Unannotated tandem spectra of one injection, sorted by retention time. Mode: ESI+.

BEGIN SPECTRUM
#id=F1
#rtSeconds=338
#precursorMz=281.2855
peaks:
> 109.102,37%
> 148.125,82%
> 167.919,98%
> 179.143,75%
> 185.156,53%
> 187.155,68%
> 190.801,100%
> 191.049,72%
> 196.972,70%
> 224.188,78%
> 246.238,63%
> 260.127,77%
> 264.248,77%
> 264.281,55%
> 268.073,62%
> 279.063,75%
> 279.116,57%
> 279.191,92%
END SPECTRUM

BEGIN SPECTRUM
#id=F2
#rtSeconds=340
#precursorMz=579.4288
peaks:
> 135.009,38%
> 191.041,32%
> 209.160,39%
> 225.104,28%
> 241.145,26%
> 264.190,36%
> 267.116,32%
> 269.140,28%
> 289.170,30%
> 311.128,100%
> 312.114,59%
> 314.144,32%
> 315.147,31%
> 321.185,29%
> 337.099,29%
> 345.052,43%
> 350.694,45%
> 360.280,33%
> 373.184,33%
> 373.238,32%
> 389.188,35%
> 393.269,30%
> 414.209,35%
> 417.302,28%
> 443.272,31%
> 477.239,31%
> 483.279,32%
> 483.362,35%
> 508.336,33%
> 517.205,35%
> 519.393,38%
> 521.409,31%
> 524.376,30%
> 559.408,32%
> 561.354,32%
> 577.338,86%
END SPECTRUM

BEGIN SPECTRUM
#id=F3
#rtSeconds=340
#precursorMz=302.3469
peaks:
> 210.059,43%
> 254.290,69%
> 281.232,56%
> 282.278,49%
> 283.141,64%
> 283.281,68%
> 284.291,100%
> 285.298,43%
> 286.304,40%
> 295.122,24%
> 300.142,47%
> 300.204,47%
> 300.287,60%
END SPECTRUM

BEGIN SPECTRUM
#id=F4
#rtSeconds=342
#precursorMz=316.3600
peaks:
> 78.067,64%
> 124.991,84%
> 139.006,100%
> 149.060,71%
> 190.118,59%
> 223.063,75%
> 233.047,57%
> 258.278,68%
> 260.195,77%
> 265.061,68%
> 265.279,71%
> 279.167,75%
> 296.283,75%
> 298.146,32%
> 299.174,71%
> 300.152,100%
> 314.113,34%
> 314.162,54%
> 314.294,86%
END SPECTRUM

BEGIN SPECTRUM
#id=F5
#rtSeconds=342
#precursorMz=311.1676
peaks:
> 99.081,78%
> 142.936,100%
> 143.095,51%
> 163.040,51%
> 169.112,53%
> 175.088,62%
> 185.118,62%
> 195.103,18%
> 196.869,47%
> 219.016,47%
> 252.162,62%
> 266.918,57%
> 278.209,53%
> 292.237,82%
> 292.972,51%
> 293.214,71%
> 295.201,53%
> 309.131,69%
> 309.236,53%
END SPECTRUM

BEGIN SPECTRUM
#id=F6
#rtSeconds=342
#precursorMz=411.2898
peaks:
> 105.953,34%
> 138.020,70%
> 139.027,66%
> 149.132,66%
> 167.958,100%
> 169.119,89%
> 189.994,68%
> 203.148,77%
> 223.096,64%
> 249.149,55%
> 251.132,75%
> 251.183,64%
> 263.127,60%
> 272.868,75%
> 303.159,98%
> 303.187,72%
> 321.010,43%
> 323.915,66%
> 324.066,74%
> 331.100,53%
> 337.661,74%
> 341.097,64%
> 341.144,49%
> 355.165,77%
> 366.177,98%
> 371.142,77%
> 371.257,49%
> 373.123,75%
> 377.208,91%
> 381.713,70%
> 383.153,74%
> 389.187,66%
> 391.212,53%
> 391.267,62%
> 396.128,72%
> 409.266,58%
END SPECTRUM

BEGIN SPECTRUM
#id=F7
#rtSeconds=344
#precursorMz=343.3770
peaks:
> 107.091,11%
> 157.105,11%
> 159.816,15%
> 163.075,13%
> 224.185,11%
> 240.231,7%
> 253.145,8%
> 255.234,10%
> 259.296,10%
> 273.312,2%
> 274.778,12%
> 281.205,13%
> 282.277,100%
> 283.276,28%
> 285.079,6%
> 285.315,5%
> 323.786,11%
> 326.197,12%
> 326.306,16%
> 328.314,13%
> 337.844,14%
END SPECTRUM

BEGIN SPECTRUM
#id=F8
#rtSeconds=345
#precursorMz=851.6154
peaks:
> 189.043,53%
> 217.081,66%
> 219.053,76%
> 227.000,67%
> 227.195,74%
> 259.882,83%
> 281.074,67%
> 306.139,84%
> 313.065,69%
> 320.197,90%
> 355.232,59%
> 357.282,90%
> 421.208,72%
> 439.721,59%
> 441.040,67%
> 452.270,67%
> 529.293,67%
> 536.331,66%
> 566.872,93%
> 599.336,76%
> 635.309,59%
> 648.265,83%
> 680.238,59%
> 680.336,76%
> 689.158,60%
> 730.268,72%
> 767.282,86%
> 769.425,62%
> 801.449,60%
> 837.526,100%
> 838.724,69%
> 840.195,72%
> 848.136,81%
> 848.493,67%
> 849.391,91%
> 849.561,66%
END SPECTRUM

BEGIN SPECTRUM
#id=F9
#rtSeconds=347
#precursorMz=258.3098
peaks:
> 100.016,13%
> 109.099,12%
> 147.025,19%
> 193.197,18%
> 196.969,15%
> 203.175,13%
> 206.783,4%
> 211.103,12%
> 233.066,10%
> 240.264,11%
> 254.085,9%
> 256.262,11%
> 256.299,100%
END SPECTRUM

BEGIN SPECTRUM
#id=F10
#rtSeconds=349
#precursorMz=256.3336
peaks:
> 109.104,100%
> 174.060,63%
> 179.145,54%
> 211.063,53%
> 211.763,68%
> 216.900,56%
> 219.204,59%
> 221.191,77%
> 223.092,38%
> 237.216,69%
> 239.198,41%
> 254.295,41%
END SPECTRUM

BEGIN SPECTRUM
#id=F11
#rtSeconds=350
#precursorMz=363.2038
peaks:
> 144.885,46%
> 188.980,48%
> 232.099,57%
> 277.025,15%
> 284.266,41%
> 286.994,40%
> 292.073,48%
> 305.043,41%
> 321.154,100%
> 324.130,11%
> 344.937,41%
> 361.168,40%
> 361.221,49%
> 361.248,70%
END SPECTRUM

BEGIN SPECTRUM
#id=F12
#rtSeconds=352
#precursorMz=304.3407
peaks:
> 108.884,69%
> 108.979,12%
> 159.019,69%
> 191.947,68%
> 212.235,100%
> 213.229,50%
> 221.100,29%
> 234.205,68%
> 236.011,44%
> 246.071,50%
> 252.158,37%
> 265.041,54%
> 279.739,62%
> 279.851,12%
> 284.287,76%
END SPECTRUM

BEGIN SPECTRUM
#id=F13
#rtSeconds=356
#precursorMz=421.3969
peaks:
> 120.974,65%
> 125.055,58%
> 133.110,24%
> 195.097,63%
> 200.020,100%
> 223.093,66%
> 233.229,84%
> 253.183,56%
> 290.895,76%
> 293.170,85%
> 329.206,13%
> 336.178,10%
> 353.154,63%
> 363.244,58%
> 363.297,71%
> 366.700,76%
> 367.135,61%
> 369.866,73%
> 370.931,10%
> 383.292,56%
> 387.321,27%
> 390.343,23%
> 405.258,40%
> 415.234,61%
> 419.173,37%
> 419.228,89%
END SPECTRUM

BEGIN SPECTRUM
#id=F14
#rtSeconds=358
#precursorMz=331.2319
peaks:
> 104.105,88%
> 115.849,76%
> 134.997,59%
> 140.953,10%
> 143.037,100%
> 178.129,79%
> 180.194,62%
> 194.156,62%
> 234.113,78%
> 248.958,64%
> 270.041,88%
> 272.959,29%
> 289.153,86%
> 289.328,19%
> 290.162,59%
> 309.673,84%
> 329.165,67%
END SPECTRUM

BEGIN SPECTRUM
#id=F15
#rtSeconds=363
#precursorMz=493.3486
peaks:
> 98.982,49%
> 117.066,40%
> 124.997,51%
> 133.082,50%
> 184.074,100%
> 202.167,50%
> 211.156,74%
> 214.127,78%
> 227.117,51%
> 229.092,42%
> 236.987,56%
> 249.183,42%
> 281.171,50%
> 287.186,53%
> 307.222,46%
> 332.771,58%
> 336.871,51%
> 351.126,42%
> 369.123,51%
> 369.161,58%
> 383.164,53%
> 401.173,63%
> 413.127,60%
> 427.110,64%
> 427.181,42%
> 435.865,53%
> 444.197,51%
> 447.206,53%
> 457.235,44%
> 465.069,58%
> 475.244,44%
> 490.290,45%
> 490.356,56%
> 491.189,40%
> 491.273,79%
> 491.322,50%
END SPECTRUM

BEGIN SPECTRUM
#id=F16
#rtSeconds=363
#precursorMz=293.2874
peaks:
> 98.099,62%
> 109.002,66%
> 121.101,65%
> 142.120,51%
> 159.992,55%
> 160.134,48%
> 178.951,33%
> 181.851,54%
> 207.135,58%
> 217.155,43%
> 235.104,54%
> 273.180,57%
> 273.209,39%
> 277.217,100%
> 279.239,26%
> 291.064,30%
> 291.159,52%
> 291.193,18%
END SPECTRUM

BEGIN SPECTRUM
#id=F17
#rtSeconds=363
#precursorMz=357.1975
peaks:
> 84.963,43%
> 119.049,43%
> 125.093,57%
> 141.097,62%
> 155.039,52%
> 181.071,53%
> 199.868,36%
> 203.783,40%
> 215.148,63%
> 216.115,46%
> 217.076,41%
> 229.059,63%
> 242.984,49%
> 243.111,75%
> 265.216,56%
> 267.278,36%
> 269.178,70%
> 269.244,65%
> 292.965,42%
> 295.213,48%
> 296.281,58%
> 297.207,40%
> 299.252,47%
> 321.316,40%
> 322.309,44%
> 325.191,43%
> 326.143,41%
> 332.190,47%
> 333.236,43%
> 338.343,100%
> 339.341,64%
> 340.321,37%
> 342.288,36%
> 355.145,53%
> 355.211,52%
> 355.277,59%
END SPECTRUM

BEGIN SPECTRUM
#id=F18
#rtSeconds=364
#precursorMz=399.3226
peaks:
> 119.084,22%
> 136.921,7%
> 151.112,24%
> 154.868,29%
> 211.133,29%
> 226.117,25%
> 235.162,24%
> 296.285,54%
> 318.192,41%
> 325.252,33%
> 337.109,26%
> 356.956,33%
> 357.140,100%
> 358.149,28%
> 397.261,9%
> 397.288,25%
END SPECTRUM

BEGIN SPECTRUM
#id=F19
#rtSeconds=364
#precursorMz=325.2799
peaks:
> 153.166,83%
> 195.083,63%
> 209.940,38%
> 212.073,71%
> 233.125,51%
> 248.120,100%
> 281.345,32%
> 285.273,38%
> 304.025,68%
> 306.205,52%
> 319.755,32%
> 323.145,67%
END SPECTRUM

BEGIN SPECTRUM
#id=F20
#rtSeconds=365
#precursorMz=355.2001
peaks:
> 113.079,51%
> 141.161,53%
> 169.068,57%
> 170.203,63%
> 171.027,64%
> 213.115,56%
> 215.177,84%
> 215.869,68%
> 245.138,71%
> 250.058,61%
> 250.212,55%
> 255.134,68%
> 255.160,63%
> 261.148,56%
> 263.094,57%
> 264.769,57%
> 271.921,57%
> 290.124,61%
> 291.179,69%
> 295.231,55%
> 296.176,52%
> 296.292,72%
> 296.316,61%
> 313.180,100%
> 313.301,68%
> 314.203,65%
> 315.189,80%
> 321.309,60%
> 337.270,52%
> 338.336,59%
> 338.360,68%
> 339.347,67%
> 353.153,63%
> 353.202,59%
> 353.263,55%
> 353.314,69%
END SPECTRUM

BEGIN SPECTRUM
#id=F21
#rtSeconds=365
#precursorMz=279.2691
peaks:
> 93.062,14%
> 95.046,70%
> 95.081,58%
> 109.110,82%
> 119.077,59%
> 120.869,46%
> 133.099,59%
> 136.114,53%
> 137.130,93%
> 151.149,100%
> 173.132,70%
> 177.079,54%
> 177.898,70%
> 195.097,49%
> 195.122,24%
> 205.161,55%
> 219.201,51%
> 221.159,59%
> 223.172,87%
> 224.173,54%
> 233.231,69%
> 264.196,49%
> 277.247,61%
END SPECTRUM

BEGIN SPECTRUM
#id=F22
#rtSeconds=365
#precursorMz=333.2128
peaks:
> 165.025,29%
> 223.057,26%
> 223.131,3%
> 229.077,34%
> 253.210,100%
> 262.836,13%
> 268.144,21%
> 271.220,26%
> 274.151,23%
> 291.183,31%
> 316.217,28%
END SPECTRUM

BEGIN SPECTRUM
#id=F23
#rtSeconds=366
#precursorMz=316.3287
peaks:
> 94.895,21%
> 106.088,74%
> 146.066,69%
> 179.079,82%
> 183.152,87%
> 188.854,52%
> 224.790,35%
> 232.166,48%
> 239.128,45%
> 243.052,61%
> 247.190,81%
> 255.226,85%
> 263.944,89%
> 264.238,71%
> 271.239,55%
> 279.123,48%
> 279.222,64%
> 279.266,77%
> 289.146,69%
> 298.313,60%
> 301.214,71%
> 303.145,45%
> 308.214,48%
> 313.932,48%
> 314.147,37%
> 314.232,100%
> 314.260,26%
> 314.299,79%
> 316.329,64%
END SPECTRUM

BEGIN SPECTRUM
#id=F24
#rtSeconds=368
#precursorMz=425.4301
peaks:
> 97.080,11%
> 132.876,10%
> 133.075,9%
> 143.171,7%
> 149.986,2%
> 178.932,16%
> 209.044,8%
> 217.202,2%
> 231.093,10%
> 249.957,9%
> 273.831,9%
> 275.196,11%
> 291.077,4%
> 303.113,7%
> 320.806,6%
> 322.044,9%
> 322.304,100%
> 322.365,3%
> 323.313,32%
> 324.305,10%
> 325.395,7%
> 345.994,5%
> 346.110,3%
> 365.139,11%
> 366.150,14%
> 367.778,2%
> 368.909,5%
> 383.206,12%
> 400.249,7%
> 409.257,6%
> 422.299,8%
> 422.892,2%
> 423.235,9%
> 423.375,3%
> 423.744,11%
END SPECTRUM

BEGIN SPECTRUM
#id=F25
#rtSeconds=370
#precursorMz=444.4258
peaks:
> 91.057,62%
> 237.137,100%
> 243.160,50%
> 278.873,79%
> 287.987,59%
> 336.356,72%
> 339.030,67%
> 351.778,59%
> 352.226,72%
> 357.200,86%
> 365.131,53%
> 385.294,76%
> 388.684,67%
> 404.060,29%
> 406.163,57%
> 419.184,59%
> 422.966,55%
> 427.361,45%
> 442.157,16%
> 442.186,57%
> 442.287,81%
> 442.362,57%
END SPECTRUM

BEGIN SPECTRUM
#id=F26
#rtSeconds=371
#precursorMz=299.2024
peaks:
> 107.097,100%
> 149.127,17%
> 164.116,87%
> 169.063,77%
> 186.067,75%
> 191.175,77%
> 192.176,77%
> 209.186,98%
> 209.229,21%
> 251.227,56%
> 253.297,83%
> 263.233,56%
> 275.250,77%
> 282.013,40%
> 283.221,52%
> 283.874,46%
> 284.297,19%
> 297.201,69%
END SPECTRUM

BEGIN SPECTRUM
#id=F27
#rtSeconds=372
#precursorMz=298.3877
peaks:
> 136.118,100%
> 145.127,70%
> 165.816,32%
> 171.058,73%
> 195.097,68%
> 243.129,75%
> 257.247,45%
> 265.151,55%
> 271.085,84%
> 281.134,71%
> 283.227,95%
> 284.021,25%
> 296.124,20%
END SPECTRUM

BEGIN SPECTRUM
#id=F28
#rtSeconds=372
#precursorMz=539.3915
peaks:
> 121.099,50%
> 146.093,66%
> 163.110,45%
> 204.998,51%
> 245.139,63%
> 260.197,68%
> 273.186,49%
> 275.196,54%
> 283.166,45%
> 291.186,48%
> 295.210,61%
> 307.247,57%
> 312.189,80%
> 316.231,57%
> 317.166,44%
> 323.127,49%
> 325.015,61%
> 337.218,76%
> 339.249,56%
> 347.792,49%
> 358.013,55%
> 365.233,46%
> 383.148,45%
> 440.393,48%
> 463.311,49%
> 469.185,46%
> 471.779,48%
> 480.133,51%
> 480.464,49%
> 499.347,51%
> 501.167,44%
> 510.014,100%
> 512.727,73%
> 522.257,51%
> 524.255,44%
> 537.336,77%
END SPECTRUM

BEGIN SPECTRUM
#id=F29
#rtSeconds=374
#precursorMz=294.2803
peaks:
> 96.023,26%
> 122.106,50%
> 124.089,57%
> 130.997,69%
> 135.108,45%
> 143.078,14%
> 157.098,59%
> 160.134,100%
> 164.956,8%
> 179.141,36%
> 180.143,39%
> 205.115,37%
> 217.152,61%
> 221.159,50%
> 235.052,44%
> 254.149,50%
> 277.224,10%
END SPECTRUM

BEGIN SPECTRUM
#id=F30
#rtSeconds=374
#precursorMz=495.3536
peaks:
> 93.076,51%
> 97.112,53%
> 113.021,42%
> 127.113,41%
> 141.088,36%
> 156.106,66%
> 167.102,37%
> 173.137,35%
> 227.210,35%
> 230.166,45%
> 243.120,38%
> 289.169,45%
> 326.071,62%
> 333.236,41%
> 352.196,52%
> 359.192,40%
> 401.178,36%
> 413.232,45%
> 433.218,41%
> 459.302,40%
> 467.213,33%
> 470.194,46%
> 479.292,43%
> 484.819,56%
> 491.197,33%
> 492.270,39%
> 493.176,34%
> 493.281,68%
> 493.320,100%
> 493.363,43%
END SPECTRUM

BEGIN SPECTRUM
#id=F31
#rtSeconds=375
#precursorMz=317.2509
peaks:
> 171.087,100%
> 179.036,80%
> 183.169,86%
> 197.051,65%
> 209.116,55%
> 214.119,88%
> 231.085,71%
> 255.131,86%
> 277.174,63%
> 284.069,80%
> 304.147,88%
> 312.386,59%
> 315.246,78%
> 315.284,37%
END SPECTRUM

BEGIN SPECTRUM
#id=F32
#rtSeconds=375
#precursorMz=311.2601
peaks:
> 128.066,79%
> 133.973,92%
> 134.979,55%
> 135.041,76%
> 146.064,71%
> 157.035,65%
> 177.053,66%
> 199.118,66%
> 224.907,37%
> 225.047,84%
> 237.089,100%
> 241.080,74%
> 244.167,81%
> 267.171,52%
> 273.075,66%
> 295.163,92%
> 295.214,44%
> 307.115,77%
> 309.124,53%
> 309.221,68%
END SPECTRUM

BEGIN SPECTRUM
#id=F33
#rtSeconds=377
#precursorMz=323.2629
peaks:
> 140.108,51%
> 153.085,52%
> 162.958,12%
> 168.985,60%
> 188.144,51%
> 189.018,27%
> 192.871,47%
> 199.041,51%
> 225.055,38%
> 260.165,52%
> 265.929,41%
> 285.277,51%
> 305.213,24%
> 305.237,22%
> 307.275,24%
> 321.202,55%
> 321.234,100%
> 321.262,24%
> 323.266,48%
END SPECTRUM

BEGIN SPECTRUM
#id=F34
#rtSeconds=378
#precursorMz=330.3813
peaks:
> 122.069,18%
> 157.894,17%
> 173.134,15%
> 201.828,15%
> 202.960,12%
> 212.240,20%
> 213.179,15%
> 232.882,10%
> 237.187,8%
> 268.291,19%
> 268.917,25%
> 270.067,15%
> 279.212,28%
> 282.320,12%
> 283.696,8%
> 289.162,16%
> 292.182,14%
> 294.322,14%
> 295.299,17%
> 297.310,17%
> 307.184,16%
> 307.212,18%
> 310.310,19%
> 312.327,100%
> 313.336,17%
> 314.062,11%
> 314.323,20%
END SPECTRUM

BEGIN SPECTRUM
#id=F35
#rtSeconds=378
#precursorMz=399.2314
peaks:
> 119.084,89%
> 142.935,89%
> 158.826,38%
> 163.072,55%
> 184.074,88%
> 187.048,86%
> 211.138,100%
> 227.048,45%
> 264.141,52%
> 275.203,73%
> 275.784,63%
> 278.073,89%
> 278.212,73%
> 281.722,75%
> 281.829,50%
> 283.263,57%
> 283.304,84%
> 307.966,80%
> 312.168,82%
> 319.115,57%
> 321.280,89%
> 354.654,79%
> 357.147,45%
> 366.086,46%
> 380.236,27%
> 381.253,59%
> 382.841,80%
> 382.957,63%
> 383.312,55%
> 384.208,39%
> 384.357,64%
> 384.384,61%
> 389.018,86%
> 397.185,61%
> 397.249,84%
> 397.296,45%
END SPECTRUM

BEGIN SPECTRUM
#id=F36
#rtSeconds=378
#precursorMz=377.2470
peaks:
> 207.204,14%
> 210.084,13%
> 214.800,16%
> 220.012,18%
> 227.060,10%
> 283.270,9%
> 297.190,12%
> 297.238,100%
> 297.334,7%
> 298.172,16%
> 298.237,24%
> 299.231,15%
> 306.160,8%
> 323.768,2%
> 336.207,17%
> 336.911,17%
> 341.357,16%
> 356.700,11%
> 360.245,13%
> 375.208,9%
> 375.258,8%
END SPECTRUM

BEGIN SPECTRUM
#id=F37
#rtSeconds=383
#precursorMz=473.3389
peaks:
> 163.078,59%
> 187.146,45%
> 191.095,45%
> 193.087,52%
> 225.047,55%
> 227.199,94%
> 228.207,61%
> 236.149,100%
> 244.117,54%
> 248.898,55%
> 250.202,67%
> 262.140,65%
> 269.182,48%
> 276.969,54%
> 283.180,65%
> 284.722,59%
> 301.132,46%
> 330.879,59%
> 365.136,71%
> 372.165,49%
> 374.315,62%
> 385.170,56%
> 386.127,46%
> 405.137,48%
> 413.136,57%
> 428.090,78%
> 431.998,59%
> 444.227,46%
> 450.132,51%
> 455.230,50%
> 458.181,46%
> 458.369,48%
> 462.785,59%
> 469.203,46%
> 471.360,67%
> 471.388,45%
END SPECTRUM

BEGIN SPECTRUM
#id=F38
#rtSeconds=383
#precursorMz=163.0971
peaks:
> 101.876,72%
> 105.035,68%
> 106.064,50%
> 118.065,60%
> 124.076,51%
> 141.984,5%
> 145.072,54%
> 146.088,30%
> 147.100,48%
> 148.111,41%
> 161.105,100%
END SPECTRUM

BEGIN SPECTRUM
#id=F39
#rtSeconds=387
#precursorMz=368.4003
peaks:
> 108.040,38%
> 129.988,47%
> 163.116,45%
> 189.153,51%
> 211.167,36%
> 222.965,37%
> 224.203,54%
> 228.207,62%
> 241.009,40%
> 245.235,30%
> 250.146,42%
> 256.222,26%
> 261.039,44%
> 264.151,47%
> 266.251,55%
> 278.272,56%
> 279.049,37%
> 296.268,51%
> 309.235,31%
> 309.270,53%
> 322.355,44%
> 327.200,100%
> 327.798,19%
> 328.209,43%
> 336.302,26%
> 340.328,54%
> 345.208,64%
> 346.205,43%
> 347.978,20%
> 350.343,48%
> 356.880,38%
> 366.136,51%
> 366.372,53%
END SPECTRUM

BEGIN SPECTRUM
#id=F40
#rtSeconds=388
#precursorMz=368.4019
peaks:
> 139.046,32%
> 141.166,35%
> 150.101,22%
> 151.810,25%
> 161.134,25%
> 169.135,40%
> 204.941,22%
> 211.159,23%
> 221.191,32%
> 241.070,28%
> 247.249,30%
> 261.312,27%
> 262.249,28%
> 273.167,36%
> 275.154,39%
> 276.221,29%
> 278.109,35%
> 283.066,33%
> 290.029,24%
> 291.190,30%
> 308.920,49%
> 310.316,38%
> 314.161,33%
> 326.010,21%
> 327.203,58%
> 328.199,35%
> 329.147,32%
> 330.166,27%
> 345.207,30%
> 346.220,32%
> 347.210,24%
> 350.216,33%
> 351.331,26%
> 353.351,23%
> 361.875,22%
> 366.137,100%
END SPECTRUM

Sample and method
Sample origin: Homo sapiens
Acquired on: maXis
Clinical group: healthy
Extract: ethanol-water (1:1)
Method: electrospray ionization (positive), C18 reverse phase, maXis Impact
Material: skin swab
Data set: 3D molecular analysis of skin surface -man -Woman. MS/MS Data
